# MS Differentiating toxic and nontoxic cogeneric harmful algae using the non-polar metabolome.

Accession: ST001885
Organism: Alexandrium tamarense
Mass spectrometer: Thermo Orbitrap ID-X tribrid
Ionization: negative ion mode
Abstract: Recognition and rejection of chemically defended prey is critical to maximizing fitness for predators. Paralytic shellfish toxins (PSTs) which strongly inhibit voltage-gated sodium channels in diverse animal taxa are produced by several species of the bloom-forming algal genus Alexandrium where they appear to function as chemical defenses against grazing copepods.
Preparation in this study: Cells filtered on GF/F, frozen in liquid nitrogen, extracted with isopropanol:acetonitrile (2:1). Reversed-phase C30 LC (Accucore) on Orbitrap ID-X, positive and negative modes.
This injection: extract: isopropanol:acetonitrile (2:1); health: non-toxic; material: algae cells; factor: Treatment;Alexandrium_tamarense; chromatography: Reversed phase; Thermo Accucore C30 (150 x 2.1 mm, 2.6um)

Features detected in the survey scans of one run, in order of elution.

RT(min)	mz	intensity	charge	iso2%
2.26	239.060	3.8e5	-	-
2.26	974.585	3.3e5	1	20
2.26	875.520	3.0e5	-	-
2.26	782.470	2.9e5	1	-
2.26	581.140	2.5e5	-	-
2.26	277.218	1.6e5	-	-
2.26	223.029	1.2e5	-	-
2.26	658.372	1.0e5	-	-
2.26	939.421	8.4e4	-	-
2.26	515.016	8.3e4	-	-
2.26	417.017	8.1e4	-	-
2.26	835.422	7.3e4	-	-
2.26	583.038	7.2e4	-	-
2.27	911.442	1.7e5	1	-
2.27	723.208	1.7e5	1	-
2.27	313.079	1.2e5	-	-
2.27	430.318	1.1e5	-	-
2.27	194.989	1.1e5	-	-
2.27	797.449	9.6e4	-	-
2.27	465.018	9.4e4	-	-
2.27	864.548	8.4e4	-	-
2.27	982.552	8.1e4	-	-
2.27	940.424	8.1e4	-	-
2.27	451.002	7.6e4	-	-
2.27	919.510	7.4e4	-	-
2.27	1025.489	2.4e5	1	42
2.27	913.458	2.2e5	1	-
2.27	895.447	2.1e5	1	83
2.27	723.417	1.8e5	1	-
2.27	800.532	1.4e5	1	-
2.27	713.388	1.3e5	-	-
2.27	759.542	1.3e5	-	-
2.27	437.023	1.1e5	-	-
2.27	867.513	1.0e5	-	-
2.27	970.627	1.0e5	-	-
2.27	350.988	9.8e4	-	-
2.27	337.029	9.6e4	-	-
2.27	726.480	9.1e4	-	-
2.27	944.506	9.0e4	-	-
2.27	204.989	8.9e4	-	-
2.27	505.011	7.5e4	-	-
2.28	271.228	2.5e5	-	-
2.28	897.462	2.0e5	-	-
2.28	667.409	2.0e5	2	-
2.28	684.388	1.6e5	-	-
2.28	863.590	1.4e5	-	-
2.28	622.417	1.0e5	-	-
2.28	1033.539	1.0e5	-	-
2.28	273.017	8.8e4	-	-
2.28	501.036	8.7e4	-	-
2.28	483.045	8.1e4	-	-
2.28	1059.516	7.5e4	-	-
2.28	534.366	7.4e4	-	-
2.29	941.436	2.5e5	1	-
2.29	959.447	1.5e5	-	-
2.29	866.493	1.2e5	-	-
2.29	781.454	9.2e4	-	-
2.29	1067.124	9.2e4	-	-
2.30	943.452	2.6e5	1	-
2.30	729.491	2.5e5	1	-
2.30	755.383	1.6e5	2	-
2.30	960.450	1.5e5	-	-
2.30	799.464	1.4e5	1	-
2.30	471.333	1.3e5	-	-
2.30	835.488	1.3e5	1	-
2.30	333.229	1.2e5	-	-
2.30	409.263	1.0e5	-	-
2.30	751.443	8.5e4	-	-
2.30	563.289	8.4e4	-	-
2.30	855.331	7.9e4	-	-
2.31	1017.543	4.2e5	1	-
2.31	449.312	3.3e5	-	-
2.31	819.446	3.2e5	1	40
2.31	379.234	2.7e5	-	-
2.31	835.441	2.6e5	1	-
2.31	817.430	2.4e5	1	-
2.31	761.461	2.0e5	-	-
2.31	231.932	1.7e5	-	-
2.31	561.273	1.5e5	-	-
2.31	876.524	1.5e5	-	-
2.31	630.383	1.4e5	-	-
2.31	446.132	1.1e5	-	-
2.31	885.501	1.1e5	1	-
2.31	808.455	9.7e4	-	-
2.31	1088.956	9.7e4	-	-
2.31	1094.932	9.0e4	-	-
2.31	472.156	8.9e4	-	-
2.31	358.994	8.8e4	-	-
2.31	401.005	8.5e4	-	-
2.31	305.023	7.8e4	-	-
2.31	872.574	7.7e4	-	-
2.31	431.016	7.5e4	-	-
2.31	716.423	7.2e4	-	-
2.32	591.357	2.9e5	1	-
2.32	437.268	2.1e5	-	-
2.32	899.461	1.7e5	1	-
2.32	707.420	1.6e5	-	-
2.32	439.284	1.6e5	-	-
2.32	512.360	1.5e5	-	-
2.32	259.002	1.4e5	-	-
2.32	901.478	1.3e5	-	-
2.32	989.548	1.2e5	-	-
2.32	952.616	1.2e5	-	-
2.32	439.265	1.2e5	-	-
2.32	908.513	1.2e5	-	-
2.32	387.026	1.1e5	-	-
2.32	250.995	1.0e5	-	-
2.32	241.011	1.0e5	-	-
2.32	738.396	8.9e4	-	-
2.32	411.210	8.8e4	-	-
2.32	524.360	8.5e4	-	-
2.32	946.569	8.4e4	-	-
2.32	777.447	7.9e4	-	-
2.32	349.012	7.8e4	-	-
2.32	779.438	7.4e4	-	-
2.33	783.457	3.6e5	1	-
2.33	889.499	3.2e5	1	-
2.33	890.564	2.9e5	1	-
2.33	718.475	2.8e5	1	-
2.33	862.424	1.5e5	1	-
2.33	787.477	1.4e5	-	-
2.33	626.336	1.4e5	-	-
2.33	428.158	1.2e5	-	-
2.33	567.088	1.2e5	-	-
2.33	931.471	1.1e5	-	-
2.33	882.538	9.7e4	-	-
2.33	814.392	8.9e4	-	-
2.33	782.457	7.6e4	-	-
2.33	986.622	7.2e4	-	-
2.33	971.521	7.2e4	-	-
2.34	411.359	1.4e5	-	-
2.34	747.289	1.2e5	-	-
2.34	519.027	8.8e4	-	-
2.34	502.331	8.5e4	-	-
2.34	419.302	7.4e4	-	-
2.35	440.998	1.0e5	-	-
2.35	748.292	9.5e4	-	-
2.35	715.404	9.3e4	-	-
2.35	849.557	7.8e4	-	-
2.35	707.545	7.8e4	-	-
2.35	563.015	7.2e4	-	-
2.36	954.632	3.3e5	1	-
2.36	870.522	8.6e4	-	-
2.36	987.497	8.0e4	-	-
2.36	368.999	7.4e4	-	-
2.37	940.580	4.4e5	1	-
2.37	916.561	2.3e5	1	-
2.37	861.420	2.3e5	-	-
2.37	1081.139	1.3e5	-	-
2.37	854.564	1.3e5	-	-
2.37	894.594	1.3e5	-	-
2.37	967.161	1.2e5	-	-
2.37	895.510	1.1e5	-	-
2.37	764.495	8.7e4	-	-
2.37	170.833	7.1e4	-	-
2.38	349.241	2.7e5	-	-
2.38	968.611	2.5e5	1	-
2.38	377.268	2.2e5	-	-
2.38	979.567	2.0e5	1	-
2.38	915.577	1.5e5	1	51
2.38	926.598	1.5e5	1	-
2.38	797.353	1.4e5	1	-
2.38	473.293	1.1e5	-	-
2.39	859.452	4.6e5	1	17
2.39	969.504	3.6e5	1	-
2.39	687.393	3.5e5	1	-
2.39	905.531	3.3e5	1	-
2.39	783.490	3.0e5	1	-
2.39	733.358	3.0e5	1	-
2.39	421.275	2.4e5	-	-
2.39	561.250	1.6e5	-	-
2.39	700.446	1.5e5	-	-
2.39	623.178	1.2e5	-	-
2.39	428.270	1.1e5	-	-
2.39	927.494	1.0e5	-	-
2.39	860.538	8.5e4	-	-
2.39	405.301	8.4e4	-	-
2.39	866.510	8.2e4	-	-
2.39	909.480	8.2e4	-	-
2.39	743.404	7.9e4	-	-
2.39	875.483	7.4e4	-	-
2.39	431.332	4.5e5	1	-
2.39	881.450	4.5e5	1	44
2.39	325.184	4.0e5	-	-
2.39	831.457	3.1e5	1	-
2.39	835.452	2.9e5	-	-
2.39	826.446	2.8e5	-	-
2.39	869.473	2.8e5	1	-
2.39	997.810	2.8e5	-	-
2.39	481.300	2.8e5	-	-
2.39	807.451	2.6e5	-	-
2.39	430.195	2.6e5	1	-
2.39	842.528	2.4e5	1	-
2.39	922.529	2.3e5	1	-
2.39	311.169	2.2e5	-	-
2.39	427.201	1.9e5	-	-
2.39	781.428	1.8e5	-	-
2.39	413.247	1.8e5	-	-
2.39	299.259	1.7e5	-	-
2.39	443.302	1.6e5	-	-
